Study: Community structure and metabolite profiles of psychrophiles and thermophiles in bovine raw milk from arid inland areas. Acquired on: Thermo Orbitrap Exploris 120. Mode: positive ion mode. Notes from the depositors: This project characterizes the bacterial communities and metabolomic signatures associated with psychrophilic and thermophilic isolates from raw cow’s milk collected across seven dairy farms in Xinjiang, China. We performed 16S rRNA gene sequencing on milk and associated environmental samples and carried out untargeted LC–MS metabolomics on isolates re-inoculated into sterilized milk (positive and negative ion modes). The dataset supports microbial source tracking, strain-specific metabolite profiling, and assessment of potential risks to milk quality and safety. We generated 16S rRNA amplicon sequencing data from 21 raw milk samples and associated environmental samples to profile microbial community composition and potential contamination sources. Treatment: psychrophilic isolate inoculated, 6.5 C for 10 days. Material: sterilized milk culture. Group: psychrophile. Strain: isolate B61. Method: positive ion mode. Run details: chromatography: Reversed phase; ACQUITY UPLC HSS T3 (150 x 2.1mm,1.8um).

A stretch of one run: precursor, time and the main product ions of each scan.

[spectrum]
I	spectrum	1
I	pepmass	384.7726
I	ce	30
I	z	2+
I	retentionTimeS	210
585.376 : 234; 483.708 : 67; 384.774 : 97;
365.939 : 63; 334.730 : 124; 284.186 : 77;
202.108 : 197; 123.117 : 201; 109.540 : 60;
102.091 : 1000; 84.081 : 81; 81.699 : 54;
81.070 : 71

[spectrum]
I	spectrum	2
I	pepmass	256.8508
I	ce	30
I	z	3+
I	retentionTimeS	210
345.239 : 81; 324.216 : 87; 302.197 : 241;
246.134 : 118; 234.179 : 85; 202.108 : 328;
193.641 : 106; 193.139 : 444; 171.126 : 90;
164.609 : 89; 123.117 : 785; 102.091 : 1000;
84.081 : 100; 81.070 : 263

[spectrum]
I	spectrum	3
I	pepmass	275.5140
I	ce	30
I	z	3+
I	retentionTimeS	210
631.528 : 129; 301.211 : 138; 258.170 : 249;
220.822 : 121; 202.108 : 1000; 171.126 : 528;
148.817 : 120; 145.721 : 118; 145.050 : 172;
143.095 : 392; 140.144 : 220; 124.363 : 118;
123.117 : 719; 111.663 : 102

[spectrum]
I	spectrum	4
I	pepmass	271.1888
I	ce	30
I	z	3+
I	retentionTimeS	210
346.226 : 115; 324.217 : 128; 302.198 : 309;
215.153 : 114; 214.145 : 209; 202.108 : 492;
193.139 : 265; 146.118 : 116; 145.049 : 137;
144.102 : 529; 123.117 : 868; 102.092 : 1000;
95.086 : 99; 87.044 : 279

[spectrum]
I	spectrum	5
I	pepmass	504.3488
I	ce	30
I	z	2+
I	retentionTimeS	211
585.383 : 456; 485.291 : 447; 341.246 : 443;
337.775 : 412; 260.955 : 475; 233.009 : 381;
231.785 : 374; 202.108 : 607; 192.812 : 372;
191.910 : 441; 156.582 : 368; 140.145 : 670;
123.117 : 1000

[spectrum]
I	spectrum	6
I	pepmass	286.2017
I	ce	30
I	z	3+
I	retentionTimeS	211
312.330 : 371; 246.133 : 551; 144.564 : 353;
144.102 : 540; 123.117 : 691; 102.614 : 358;
102.091 : 1000

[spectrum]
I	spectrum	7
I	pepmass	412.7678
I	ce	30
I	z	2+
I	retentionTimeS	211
636.191 : 246; 341.245 : 276; 313.218 : 317;
312.715 : 476; 227.269 : 240; 202.108 : 1000;
186.628 : 320; 123.118 : 440; 122.878 : 221;
106.035 : 224; 101.357 : 237; 96.558 : 232;
86.805 : 245

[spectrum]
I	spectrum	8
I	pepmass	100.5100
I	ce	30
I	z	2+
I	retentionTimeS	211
127.820 : 139; 94.621 : 180; 79.018 : 762;
74.583 : 153; 70.013 : 187; 59.060 : 1000;
56.965 : 152; 55.447 : 150; 55.054 : 221

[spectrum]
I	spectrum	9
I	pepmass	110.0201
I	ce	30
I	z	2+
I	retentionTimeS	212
154.990 : 58; 131.974 : 165; 118.528 : 37;
113.964 : 244; 110.020 : 177; 99.512 : 80;
98.512 : 381; 98.014 : 36; 89.507 : 348;
88.004 : 107; 87.505 : 54; 87.004 : 1000;
86.007 : 35; 77.999 : 451

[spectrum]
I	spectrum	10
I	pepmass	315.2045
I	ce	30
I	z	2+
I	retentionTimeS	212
584.966 : 118; 446.239 : 317; 346.151 : 420;
306.119 : 122; 302.196 : 138; 265.158 : 202;
202.108 : 164; 163.789 : 113; 152.568 : 106;
143.093 : 119; 123.118 : 495; 102.092 : 1000;
81.070 : 143; 70.213 : 117

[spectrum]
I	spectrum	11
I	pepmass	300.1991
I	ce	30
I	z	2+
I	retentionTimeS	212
459.271 : 302; 324.217 : 191; 302.197 : 212;
250.155 : 589; 245.151 : 257; 216.123 : 1000;
202.108 : 660; 193.138 : 276; 184.133 : 234;
159.066 : 300; 143.094 : 998; 123.117 : 481;
85.065 : 324; 81.070 : 173

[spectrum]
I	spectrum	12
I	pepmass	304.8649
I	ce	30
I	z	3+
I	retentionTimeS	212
302.197 : 422; 253.881 : 233; 246.136 : 421;
245.151 : 206; 215.841 : 175; 202.107 : 1000;
195.660 : 199; 193.140 : 307; 145.050 : 273;
143.095 : 528; 123.117 : 904; 102.092 : 721;
97.443 : 163; 97.152 : 174

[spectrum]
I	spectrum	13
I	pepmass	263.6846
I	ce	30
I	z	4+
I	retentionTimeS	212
345.239 : 215; 324.218 : 107; 302.197 : 466;
284.185 : 132; 245.151 : 162; 202.108 : 958;
193.640 : 185; 193.139 : 836; 184.134 : 135;
164.610 : 109; 145.050 : 220; 143.094 : 486;
123.117 : 1000; 114.565 : 122

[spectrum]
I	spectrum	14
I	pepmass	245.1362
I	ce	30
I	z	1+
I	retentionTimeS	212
245.136 : 1000; 139.081 : 71; 131.111 : 79;
86.096 : 72

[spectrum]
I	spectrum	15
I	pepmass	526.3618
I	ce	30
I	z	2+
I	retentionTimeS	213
869.557 : 385; 868.555 : 737; 585.376 : 584;
526.362 : 646; 485.286 : 503; 476.317 : 583;
385.271 : 371; 376.269 : 426; 375.767 : 1000;
334.728 : 775; 284.186 : 362; 202.108 : 771;
184.170 : 647; 123.117 : 766

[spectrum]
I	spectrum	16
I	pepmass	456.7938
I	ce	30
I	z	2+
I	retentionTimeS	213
755.279 : 181; 729.416 : 187; 623.198 : 175;
451.549 : 150; 346.153 : 172; 339.171 : 141;
265.162 : 176; 246.135 : 334; 202.109 : 382;
179.245 : 132; 173.245 : 164; 123.117 : 486;
118.613 : 132; 102.092 : 1000

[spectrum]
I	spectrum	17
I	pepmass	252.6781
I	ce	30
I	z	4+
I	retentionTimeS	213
345.240 : 99; 324.218 : 105; 302.196 : 209;
301.213 : 101; 258.171 : 378; 245.150 : 110;
202.108 : 811; 193.139 : 411; 171.627 : 120;
171.126 : 570; 145.050 : 196; 143.094 : 250;
140.144 : 227; 123.117 : 1000

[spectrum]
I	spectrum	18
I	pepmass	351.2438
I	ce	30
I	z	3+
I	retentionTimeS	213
585.377 : 228; 485.286 : 205; 334.728 : 418;
302.197 : 446; 285.185 : 207; 284.684 : 210;
284.187 : 230; 234.178 : 171; 202.108 : 1000;
193.139 : 867; 184.170 : 176; 184.134 : 208;
143.094 : 170; 123.117 : 882

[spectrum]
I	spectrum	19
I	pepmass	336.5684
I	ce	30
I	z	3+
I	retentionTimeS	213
324.217 : 122; 312.715 : 263; 302.197 : 182;
285.184 : 132; 284.186 : 212; 258.170 : 357;
202.108 : 1000; 193.139 : 265; 184.135 : 185;
171.627 : 147; 171.126 : 706; 145.049 : 156;
140.144 : 319; 123.117 : 812

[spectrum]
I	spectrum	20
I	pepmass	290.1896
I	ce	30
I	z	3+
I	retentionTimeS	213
202.108 : 1000; 171.126 : 726; 143.094 : 633;
123.117 : 735; 101.168 : 319; 91.821 : 319

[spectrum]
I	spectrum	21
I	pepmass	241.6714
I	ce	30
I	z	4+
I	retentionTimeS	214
394.373 : 344; 382.369 : 345; 285.341 : 331;
258.170 : 833; 256.700 : 361; 202.109 : 768;
197.309 : 331; 171.126 : 1000; 138.379 : 346;
123.117 : 941

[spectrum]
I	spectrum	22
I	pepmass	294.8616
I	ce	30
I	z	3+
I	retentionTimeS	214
302.196 : 314; 250.155 : 294; 245.150 : 192;
216.123 : 396; 202.108 : 1000; 190.125 : 174;
184.135 : 181; 162.077 : 154; 159.066 : 173;
145.050 : 173; 143.596 : 151; 143.094 : 976;
123.117 : 666; 114.566 : 165

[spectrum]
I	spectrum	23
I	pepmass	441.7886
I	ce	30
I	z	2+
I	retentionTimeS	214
585.376 : 326; 485.287 : 276; 391.744 : 183;
334.728 : 314; 285.185 : 272; 284.684 : 512;
284.187 : 151; 234.178 : 193; 216.123 : 1000;
202.108 : 483; 184.170 : 176; 184.134 : 196;
159.066 : 137; 123.117 : 438

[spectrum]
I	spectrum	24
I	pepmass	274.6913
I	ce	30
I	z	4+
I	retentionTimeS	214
574.307 : 256; 527.604 : 232; 488.320 : 208;
346.223 : 249; 257.711 : 201; 246.136 : 228;
215.151 : 276; 202.108 : 1000; 193.139 : 269;
143.095 : 295; 123.117 : 842; 121.028 : 183

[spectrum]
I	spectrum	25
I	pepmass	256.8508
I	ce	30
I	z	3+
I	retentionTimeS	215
566.873 : 180; 302.197 : 467; 245.600 : 190;
202.108 : 387; 193.138 : 319; 146.070 : 191;
130.833 : 180; 123.117 : 636; 117.250 : 200;
102.091 : 1000; 92.448 : 215; 86.764 : 159

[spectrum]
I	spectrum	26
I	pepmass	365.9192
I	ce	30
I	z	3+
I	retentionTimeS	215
865.711 : 409; 720.187 : 490; 644.526 : 526;
444.055 : 416; 343.936 : 530; 202.108 : 867;
123.117 : 1000

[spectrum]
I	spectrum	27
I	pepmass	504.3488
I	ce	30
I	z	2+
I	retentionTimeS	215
824.532 : 385; 585.374 : 508; 504.348 : 503;
485.284 : 673; 477.855 : 314; 396.550 : 300;
341.245 : 774; 335.230 : 379; 334.728 : 641;
284.189 : 692; 202.108 : 921; 184.170 : 348;
140.144 : 1000; 123.117 : 626

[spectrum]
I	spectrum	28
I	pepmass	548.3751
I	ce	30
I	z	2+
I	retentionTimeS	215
912.580 : 812; 397.779 : 425; 356.740 : 1000;
301.198 : 340; 202.923 : 415; 191.590 : 384;
184.171 : 464; 167.638 : 366; 146.117 : 685;
123.118 : 441; 117.206 : 342

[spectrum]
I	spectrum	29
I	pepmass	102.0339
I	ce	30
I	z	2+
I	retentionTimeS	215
99.531 : 22; 90.526 : 151; 88.023 : 255;
81.521 : 50; 79.520 : 42; 79.018 : 1000;
76.515 : 79; 70.013 : 357; 67.510 : 159;
61.007 : 39; 60.045 : 25; 59.060 : 40;
58.505 : 90; 56.965 : 224

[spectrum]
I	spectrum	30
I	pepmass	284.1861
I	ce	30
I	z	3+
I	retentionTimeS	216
402.214 : 127; 284.187 : 108; 245.150 : 209;
243.146 : 61; 227.141 : 102; 203.112 : 70;
202.108 : 813; 184.133 : 130; 156.102 : 94;
145.050 : 150; 143.596 : 130; 143.094 : 1000;
123.117 : 656; 114.565 : 112

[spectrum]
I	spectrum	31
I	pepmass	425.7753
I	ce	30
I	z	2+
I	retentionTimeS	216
728.430 : 137; 528.331 : 175; 485.291 : 125;
425.778 : 261; 385.239 : 148; 384.735 : 430;
327.229 : 91; 285.185 : 391; 284.684 : 1000;
284.188 : 196; 202.108 : 380; 184.134 : 361;
143.094 : 109; 123.117 : 459

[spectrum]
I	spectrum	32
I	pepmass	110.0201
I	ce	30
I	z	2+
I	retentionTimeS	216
154.990 : 65; 131.974 : 172; 118.528 : 43;
113.964 : 253; 110.020 : 208; 99.512 : 86;
98.512 : 380; 98.014 : 37; 89.507 : 405;
88.004 : 103; 87.505 : 57; 87.004 : 1000;
86.007 : 35; 77.999 : 482

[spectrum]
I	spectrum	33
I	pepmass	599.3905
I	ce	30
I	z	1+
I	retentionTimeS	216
491.714 : 361; 479.775 : 320; 298.202 : 422;
271.945 : 299; 246.134 : 365; 216.125 : 729;
184.170 : 1000; 157.153 : 391; 123.117 : 481;
84.081 : 322

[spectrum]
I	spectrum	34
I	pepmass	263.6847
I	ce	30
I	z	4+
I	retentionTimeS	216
345.240 : 236; 324.218 : 148; 302.196 : 511;
284.185 : 134; 245.150 : 143; 202.108 : 959;
193.640 : 149; 193.139 : 874; 184.134 : 112;
162.077 : 104; 145.050 : 217; 143.094 : 536;
123.117 : 1000; 114.565 : 104

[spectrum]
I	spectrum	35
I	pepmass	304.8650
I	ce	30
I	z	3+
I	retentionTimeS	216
446.241 : 68; 346.150 : 201; 345.242 : 74;
302.198 : 187; 265.162 : 107; 253.882 : 94;
202.108 : 301; 193.640 : 90; 193.139 : 233;
164.610 : 93; 145.050 : 142; 143.095 : 67;
123.117 : 438; 102.092 : 1000

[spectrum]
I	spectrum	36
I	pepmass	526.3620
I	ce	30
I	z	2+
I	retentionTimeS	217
869.559 : 359; 868.553 : 833; 585.376 : 503;
526.362 : 641; 485.287 : 509; 476.317 : 445;
385.271 : 460; 376.269 : 387; 375.767 : 1000;
334.728 : 697; 284.186 : 444; 202.108 : 697;
184.170 : 610; 123.117 : 700

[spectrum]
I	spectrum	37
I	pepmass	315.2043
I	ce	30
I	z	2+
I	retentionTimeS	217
447.241 : 31; 446.241 : 187; 302.198 : 37;
208.260 : 37; 202.108 : 47; 193.138 : 46;
153.096 : 33; 145.050 : 40; 123.117 : 274;
121.604 : 32; 103.095 : 45; 102.091 : 1000;
84.081 : 40; 81.070 : 96

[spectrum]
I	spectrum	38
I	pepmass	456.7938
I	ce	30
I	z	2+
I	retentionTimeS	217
729.420 : 157; 513.318 : 54; 498.476 : 49;
466.857 : 49; 393.094 : 50; 346.151 : 75;
286.706 : 50; 202.108 : 94; 184.169 : 56;
166.903 : 48; 159.050 : 51; 128.107 : 60;
123.117 : 154; 102.092 : 1000

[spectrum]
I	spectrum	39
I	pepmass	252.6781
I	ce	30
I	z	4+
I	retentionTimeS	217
302.196 : 191; 258.170 : 395; 212.164 : 103;
202.108 : 772; 193.139 : 373; 193.086 : 110;
184.134 : 119; 171.126 : 601; 145.050 : 191;
143.094 : 308; 142.597 : 101; 140.144 : 179;
124.120 : 111; 123.117 : 1000

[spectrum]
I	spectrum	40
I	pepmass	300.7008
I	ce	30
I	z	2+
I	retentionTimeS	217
416.229 : 205; 303.200 : 69; 217.127 : 68;
216.124 : 742; 202.108 : 186; 193.640 : 72;
193.139 : 205; 159.066 : 192; 123.117 : 597;
115.039 : 60; 102.092 : 1000; 99.045 : 70;
84.081 : 91; 81.070 : 156

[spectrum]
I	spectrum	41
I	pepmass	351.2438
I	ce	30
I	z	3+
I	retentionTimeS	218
585.376 : 253; 485.285 : 215; 334.729 : 363;
324.218 : 166; 302.196 : 467; 285.184 : 177;
284.684 : 235; 284.186 : 296; 234.178 : 225;
202.108 : 1000; 193.641 : 204; 193.139 : 802;
184.170 : 181; 123.117 : 860

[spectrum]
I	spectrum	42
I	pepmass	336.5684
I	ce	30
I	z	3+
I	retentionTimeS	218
313.221 : 133; 312.715 : 265; 302.197 : 143;
284.186 : 131; 258.170 : 366; 212.164 : 193;
202.108 : 1000; 193.140 : 228; 184.135 : 138;
171.627 : 156; 171.126 : 780; 145.050 : 134;
140.144 : 269; 123.117 : 629

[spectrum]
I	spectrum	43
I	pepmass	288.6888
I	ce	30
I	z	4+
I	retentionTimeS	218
734.327 : 227; 534.879 : 242; 302.195 : 235;
258.171 : 259; 236.200 : 229; 216.453 : 192;
202.108 : 1000; 171.126 : 262; 145.050 : 227;
123.117 : 861

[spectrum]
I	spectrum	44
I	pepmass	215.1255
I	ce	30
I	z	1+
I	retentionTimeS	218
215.125 : 1000; 181.815 : 70; 174.194 : 82;
159.065 : 89

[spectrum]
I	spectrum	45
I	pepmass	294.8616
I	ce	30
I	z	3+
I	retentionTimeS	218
345.240 : 185; 324.218 : 149; 302.196 : 449;
250.155 : 129; 245.150 : 138; 216.123 : 597;
202.108 : 994; 193.139 : 531; 164.610 : 106;
159.066 : 168; 145.049 : 159; 143.094 : 580;
123.117 : 1000; 102.091 : 955

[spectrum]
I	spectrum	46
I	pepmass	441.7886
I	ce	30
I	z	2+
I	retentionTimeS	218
699.408 : 120; 585.376 : 173; 485.287 : 242;
335.230 : 118; 334.728 : 289; 285.185 : 78;
284.186 : 240; 234.178 : 135; 216.123 : 663;
202.108 : 366; 193.138 : 68; 159.065 : 82;
123.117 : 447; 102.092 : 1000

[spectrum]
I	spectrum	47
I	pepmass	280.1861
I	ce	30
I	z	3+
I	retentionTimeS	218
324.217 : 98; 301.213 : 93; 258.171 : 623;
245.151 : 96; 216.124 : 563; 202.108 : 716;
171.126 : 577; 159.066 : 114; 145.050 : 143;
143.094 : 507; 140.144 : 221; 123.117 : 1000;
115.039 : 91; 95.086 : 95

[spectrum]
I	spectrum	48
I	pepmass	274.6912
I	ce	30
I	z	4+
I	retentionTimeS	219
346.222 : 171; 345.240 : 153; 302.196 : 319;
245.150 : 153; 215.152 : 329; 202.108 : 726;
193.139 : 384; 165.108 : 125; 164.610 : 167;
146.118 : 141; 145.050 : 242; 143.094 : 392;
123.117 : 1000; 114.565 : 131

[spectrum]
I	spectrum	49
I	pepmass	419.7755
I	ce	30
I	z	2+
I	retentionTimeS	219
542.347 : 113; 541.350 : 279; 485.287 : 244;
341.247 : 343; 313.218 : 144; 312.715 : 785;
284.188 : 169; 216.123 : 1000; 212.165 : 251;
202.108 : 706; 171.125 : 153; 159.066 : 150;
140.144 : 205; 123.117 : 656

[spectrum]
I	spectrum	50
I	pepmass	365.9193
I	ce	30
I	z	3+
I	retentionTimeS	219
809.760 : 296; 616.957 : 214; 356.742 : 232;
301.657 : 215; 246.133 : 352; 215.153 : 388;
202.109 : 759; 193.140 : 338; 161.166 : 199;
123.117 : 1000

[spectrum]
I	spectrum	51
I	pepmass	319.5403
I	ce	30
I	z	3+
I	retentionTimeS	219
230.703 : 244; 202.109 : 251; 193.140 : 349;
173.387 : 248; 123.117 : 520; 102.092 : 1000

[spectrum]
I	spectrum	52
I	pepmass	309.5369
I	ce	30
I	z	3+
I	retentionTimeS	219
818.549 : 284; 541.473 : 276; 346.226 : 300;
247.959 : 272; 246.133 : 313; 216.124 : 811;
202.108 : 899; 164.610 : 272; 156.103 : 262;
146.118 : 310; 143.095 : 723; 123.117 : 1000;
114.565 : 330; 102.092 : 370

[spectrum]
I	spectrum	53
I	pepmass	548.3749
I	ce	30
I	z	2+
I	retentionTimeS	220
912.580 : 620; 548.373 : 674; 485.289 : 518;
397.781 : 845; 356.743 : 403; 317.793 : 352;
311.071 : 306; 284.185 : 452; 232.517 : 346;
202.108 : 680; 184.170 : 610; 166.160 : 316;
146.118 : 1000; 123.117 : 926

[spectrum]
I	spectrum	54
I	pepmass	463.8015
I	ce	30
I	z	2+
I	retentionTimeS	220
629.404 : 509; 529.314 : 223; 356.742 : 585;
306.696 : 319; 285.187 : 243; 284.188 : 199;
256.191 : 249; 216.123 : 1000; 202.110 : 277;
123.117 : 710; 102.092 : 498; 98.882 : 178

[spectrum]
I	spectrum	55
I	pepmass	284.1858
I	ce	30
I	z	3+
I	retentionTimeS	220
530.794 : 231; 388.938 : 185; 202.109 : 1000;
178.642 : 198; 123.117 : 660; 122.264 : 209;
114.566 : 213

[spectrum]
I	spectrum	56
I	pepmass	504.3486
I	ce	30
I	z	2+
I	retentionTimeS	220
546.416 : 691; 397.771 : 587; 334.727 : 1000;
289.712 : 554; 284.681 : 626; 202.109 : 965;
197.382 : 532; 182.216 : 500; 140.144 : 890;
129.516 : 482; 123.117 : 840

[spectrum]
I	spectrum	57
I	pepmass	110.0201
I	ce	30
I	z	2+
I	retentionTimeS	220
154.990 : 77; 131.974 : 176; 118.528 : 47;
113.964 : 254; 110.020 : 244; 99.512 : 78;
98.512 : 430; 98.014 : 40; 89.507 : 410;
88.004 : 105; 87.505 : 56; 87.004 : 1000;
86.007 : 35; 77.999 : 461

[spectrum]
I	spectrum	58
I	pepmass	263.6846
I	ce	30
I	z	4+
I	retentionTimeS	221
345.239 : 214; 324.219 : 138; 302.197 : 531;
284.186 : 110; 245.150 : 173; 202.108 : 902;
193.641 : 173; 193.139 : 786; 164.610 : 127;
145.050 : 213; 143.094 : 402; 124.120 : 112;
123.117 : 1000; 114.565 : 130

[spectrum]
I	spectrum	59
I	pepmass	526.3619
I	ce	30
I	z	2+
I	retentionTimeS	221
869.560 : 447; 868.554 : 784; 585.376 : 485;
526.363 : 570; 485.287 : 569; 476.317 : 487;
385.271 : 522; 376.269 : 486; 375.767 : 1000;
334.729 : 699; 284.186 : 483; 202.108 : 784;
184.170 : 665; 123.117 : 784

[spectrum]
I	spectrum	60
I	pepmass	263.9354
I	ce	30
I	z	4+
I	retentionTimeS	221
345.239 : 217; 324.218 : 91; 302.197 : 480;
245.150 : 117; 243.148 : 85; 227.140 : 87;
202.108 : 784; 193.640 : 194; 193.139 : 676;
145.050 : 164; 143.094 : 406; 124.121 : 87;
123.117 : 1000; 114.565 : 97

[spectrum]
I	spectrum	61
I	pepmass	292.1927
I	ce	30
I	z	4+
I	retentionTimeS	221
302.195 : 305; 256.946 : 154; 250.156 : 343;
245.150 : 233; 243.146 : 152; 216.123 : 471;
202.108 : 1000; 193.139 : 409; 145.051 : 193;
143.094 : 865; 123.117 : 876; 123.079 : 131

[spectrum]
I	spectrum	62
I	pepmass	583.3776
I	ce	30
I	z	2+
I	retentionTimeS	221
581.707 : 170; 485.290 : 194; 467.349 : 191;
376.268 : 196; 375.765 : 311; 334.729 : 203;
298.203 : 175; 285.184 : 325; 284.683 : 318;
216.124 : 1000; 202.109 : 458; 184.170 : 240;
159.065 : 199; 123.117 : 569

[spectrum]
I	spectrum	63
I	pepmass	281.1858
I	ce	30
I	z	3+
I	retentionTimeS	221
324.218 : 117; 301.214 : 153; 258.171 : 433;
245.153 : 134; 216.124 : 509; 203.112 : 150;
202.108 : 805; 171.126 : 605; 159.066 : 122;
145.051 : 189; 143.094 : 395; 140.144 : 193;
123.117 : 1000; 114.565 : 166

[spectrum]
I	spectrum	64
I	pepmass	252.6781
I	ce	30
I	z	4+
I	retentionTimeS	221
345.239 : 103; 302.196 : 227; 301.213 : 90;
284.904 : 87; 258.171 : 395; 245.149 : 117;
202.108 : 795; 193.139 : 356; 193.087 : 177;
171.126 : 574; 145.050 : 217; 143.094 : 302;
140.144 : 212; 123.117 : 1000

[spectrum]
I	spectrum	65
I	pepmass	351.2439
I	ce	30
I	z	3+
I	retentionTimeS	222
585.375 : 203; 485.285 : 221; 334.728 : 458;
302.197 : 452; 285.185 : 197; 284.684 : 249;
284.186 : 317; 234.178 : 222; 202.108 : 1000;
193.641 : 201; 193.139 : 960; 184.134 : 187;
143.094 : 176; 123.117 : 870

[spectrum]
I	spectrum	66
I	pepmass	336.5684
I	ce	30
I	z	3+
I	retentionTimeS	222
912.099 : 254; 794.932 : 211; 490.263 : 203;
429.853 : 197; 341.239 : 226; 312.716 : 258;
258.171 : 318; 202.107 : 1000; 171.126 : 677;
140.144 : 225; 123.117 : 945

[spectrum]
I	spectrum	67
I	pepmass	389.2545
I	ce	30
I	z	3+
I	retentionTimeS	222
1060.405 : 160; 528.338 : 189; 485.286 : 220;
402.930 : 181; 324.218 : 214; 294.065 : 164;
284.683 : 470; 245.150 : 189; 216.123 : 473;
202.108 : 1000; 193.139 : 394; 184.133 : 216;
143.095 : 481; 123.117 : 872

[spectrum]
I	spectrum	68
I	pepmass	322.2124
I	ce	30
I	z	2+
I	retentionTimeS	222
411.634 : 161; 369.880 : 165; 346.223 : 663;
294.104 : 215; 216.123 : 880; 215.152 : 672;
202.105 : 178; 165.108 : 418; 159.065 : 276;
146.118 : 610; 123.117 : 1000; 102.092 : 388;
95.141 : 181; 81.070 : 212

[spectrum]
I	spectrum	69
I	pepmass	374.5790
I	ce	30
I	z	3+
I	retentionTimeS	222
341.245 : 221; 312.715 : 309; 284.686 : 299;
258.170 : 475; 224.719 : 226; 216.124 : 818;
202.108 : 1000; 171.125 : 529; 123.117 : 854

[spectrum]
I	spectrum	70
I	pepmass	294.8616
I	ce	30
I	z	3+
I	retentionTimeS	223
345.240 : 210; 302.197 : 407; 253.882 : 170;
250.155 : 147; 245.152 : 160; 216.123 : 503;
202.108 : 887; 193.139 : 520; 145.050 : 161;
143.094 : 471; 140.143 : 168; 123.117 : 1000;
114.565 : 158; 102.091 : 580

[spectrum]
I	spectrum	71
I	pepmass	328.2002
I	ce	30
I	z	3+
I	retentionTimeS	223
809.933 : 116; 544.986 : 150; 521.072 : 128;
250.154 : 163; 245.150 : 132; 243.149 : 152;
216.123 : 326; 210.733 : 149; 202.108 : 1000;
146.603 : 117; 145.051 : 178; 143.095 : 482;
123.117 : 595; 114.566 : 161

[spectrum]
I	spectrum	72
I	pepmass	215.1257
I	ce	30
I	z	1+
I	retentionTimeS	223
215.126 : 1000; 200.333 : 69; 167.951 : 70;
137.624 : 77; 119.806 : 64; 91.683 : 64;
88.101 : 61; 80.176 : 53; 74.607 : 63;
67.596 : 63; 66.227 : 60; 61.648 : 63;
59.339 : 68; 49.504 : 71

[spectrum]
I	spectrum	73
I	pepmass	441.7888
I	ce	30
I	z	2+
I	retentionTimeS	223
579.549 : 178; 472.938 : 164; 346.488 : 176;
334.729 : 251; 285.183 : 162; 234.178 : 282;
230.648 : 160; 216.124 : 682; 165.614 : 164;
145.463 : 162; 123.117 : 440; 102.091 : 1000

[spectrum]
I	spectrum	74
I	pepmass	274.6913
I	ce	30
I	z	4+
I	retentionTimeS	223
346.224 : 121; 345.238 : 152; 302.197 : 393;
246.134 : 125; 245.149 : 120; 215.152 : 291;
202.108 : 665; 193.139 : 356; 164.610 : 119;
146.118 : 156; 145.050 : 183; 143.094 : 328;
123.117 : 1000; 114.565 : 118

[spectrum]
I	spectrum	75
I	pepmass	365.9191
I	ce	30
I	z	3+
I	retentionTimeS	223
356.743 : 332; 202.108 : 729; 193.641 : 319;
193.138 : 277; 154.034 : 361; 123.117 : 1000

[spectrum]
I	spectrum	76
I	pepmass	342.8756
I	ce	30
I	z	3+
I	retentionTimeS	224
734.539 : 253; 339.900 : 227; 337.016 : 213;
216.124 : 334; 208.599 : 217; 202.108 : 1000;
163.998 : 243; 145.051 : 270; 143.095 : 659;
123.118 : 591

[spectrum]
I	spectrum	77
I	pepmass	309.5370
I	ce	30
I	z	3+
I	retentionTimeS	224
693.796 : 268; 611.000 : 278; 260.151 : 348;
258.508 : 244; 216.123 : 391; 215.151 : 304;
202.109 : 446; 165.107 : 525; 143.095 : 465;
136.385 : 297; 123.117 : 1000; 110.911 : 318;
102.092 : 641

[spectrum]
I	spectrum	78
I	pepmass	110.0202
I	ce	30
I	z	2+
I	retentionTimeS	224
154.990 : 80; 131.974 : 173; 118.528 : 51;
113.964 : 243; 110.020 : 286; 99.512 : 90;
98.512 : 454; 98.014 : 37; 89.507 : 447;
88.004 : 104; 87.505 : 56; 87.004 : 1000;
86.007 : 38; 77.999 : 455

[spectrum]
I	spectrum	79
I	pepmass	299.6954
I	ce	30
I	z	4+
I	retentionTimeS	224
453.780 : 359; 302.199 : 510; 202.108 : 1000;
193.139 : 902; 145.049 : 575; 143.095 : 605

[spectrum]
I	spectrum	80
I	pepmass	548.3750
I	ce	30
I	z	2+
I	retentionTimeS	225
912.595 : 720; 548.373 : 586; 375.763 : 424;
357.246 : 509; 356.743 : 398; 221.843 : 410;
202.108 : 753; 168.655 : 420; 166.155 : 375;
146.118 : 1000; 142.567 : 378; 134.019 : 372;
123.118 : 701

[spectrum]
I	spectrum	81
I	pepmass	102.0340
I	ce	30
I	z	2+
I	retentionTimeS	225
99.531 : 42; 90.526 : 151; 88.023 : 262;
81.521 : 45; 79.520 : 42; 79.018 : 1000;
76.515 : 38; 70.013 : 455; 67.510 : 148;
61.007 : 60; 59.061 : 39; 58.505 : 106;
56.965 : 225; 49.499 : 38

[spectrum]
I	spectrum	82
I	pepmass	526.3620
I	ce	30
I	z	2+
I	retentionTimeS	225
869.559 : 405; 868.555 : 892; 585.375 : 615;
526.363 : 656; 485.286 : 612; 476.319 : 438;
385.271 : 477; 376.269 : 429; 375.768 : 1000;
334.729 : 768; 284.186 : 453; 202.108 : 841;
184.170 : 661; 123.117 : 863

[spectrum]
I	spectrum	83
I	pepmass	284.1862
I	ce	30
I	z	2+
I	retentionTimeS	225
446.257 : 74; 445.256 : 192; 324.221 : 91;
284.186 : 436; 269.006 : 82; 243.648 : 182;
243.147 : 624; 202.108 : 1000; 162.076 : 73;
159.579 : 69; 145.050 : 173; 143.095 : 115;
123.117 : 453; 81.070 : 236

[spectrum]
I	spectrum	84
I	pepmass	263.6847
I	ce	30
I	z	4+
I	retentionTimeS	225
345.239 : 208; 324.217 : 136; 302.197 : 476;
284.186 : 104; 245.150 : 127; 227.139 : 97;
202.108 : 842; 193.641 : 215; 193.139 : 822;
184.134 : 110; 162.076 : 110; 145.050 : 221;
143.094 : 503; 123.117 : 1000

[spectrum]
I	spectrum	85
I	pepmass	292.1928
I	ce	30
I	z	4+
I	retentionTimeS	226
302.196 : 266; 284.186 : 104; 250.156 : 183;
245.150 : 182; 227.138 : 108; 216.123 : 352;
202.108 : 1000; 193.139 : 434; 184.133 : 186;
159.066 : 103; 145.050 : 205; 143.596 : 110;
143.094 : 728; 123.117 : 919

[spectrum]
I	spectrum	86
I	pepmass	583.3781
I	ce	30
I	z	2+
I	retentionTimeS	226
868.549 : 134; 485.286 : 210; 476.318 : 299;
432.783 : 130; 334.729 : 176; 325.722 : 154;
298.202 : 130; 285.184 : 251; 284.684 : 141;
284.186 : 149; 216.123 : 1000; 202.108 : 375;
184.170 : 191; 123.117 : 410

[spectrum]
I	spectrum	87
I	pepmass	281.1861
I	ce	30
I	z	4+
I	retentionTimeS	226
258.171 : 454; 216.125 : 172; 209.822 : 145;
202.108 : 984; 184.134 : 181; 171.126 : 526;
166.356 : 146; 145.050 : 222; 143.095 : 306;
140.144 : 224; 123.117 : 1000

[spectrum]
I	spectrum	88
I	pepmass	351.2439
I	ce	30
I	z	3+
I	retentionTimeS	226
334.730 : 196; 324.218 : 191; 302.198 : 302;
284.685 : 184; 284.186 : 208; 234.179 : 169;
216.124 : 270; 203.111 : 151; 202.108 : 1000;
193.641 : 181; 193.139 : 553; 184.171 : 162;
143.094 : 442; 123.117 : 762

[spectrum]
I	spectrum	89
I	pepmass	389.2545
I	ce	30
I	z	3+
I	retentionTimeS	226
528.329 : 184; 485.289 : 263; 416.225 : 153;
324.222 : 167; 285.185 : 265; 284.685 : 435;
284.186 : 350; 245.149 : 154; 216.124 : 562;
202.108 : 1000; 193.139 : 453; 184.134 : 214;
143.095 : 367; 123.117 : 680

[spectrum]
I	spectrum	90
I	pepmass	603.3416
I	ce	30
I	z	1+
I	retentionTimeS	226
567.367 : 1000; 485.287 : 482; 324.341 : 117;
202.109 : 202; 200.120 : 111

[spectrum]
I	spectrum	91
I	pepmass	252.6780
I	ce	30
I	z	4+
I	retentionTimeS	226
921.244 : 234; 572.868 : 201; 258.171 : 252;
202.108 : 657; 193.139 : 551; 193.087 : 208;
186.119 : 191; 171.126 : 462; 143.095 : 377;
123.117 : 1000
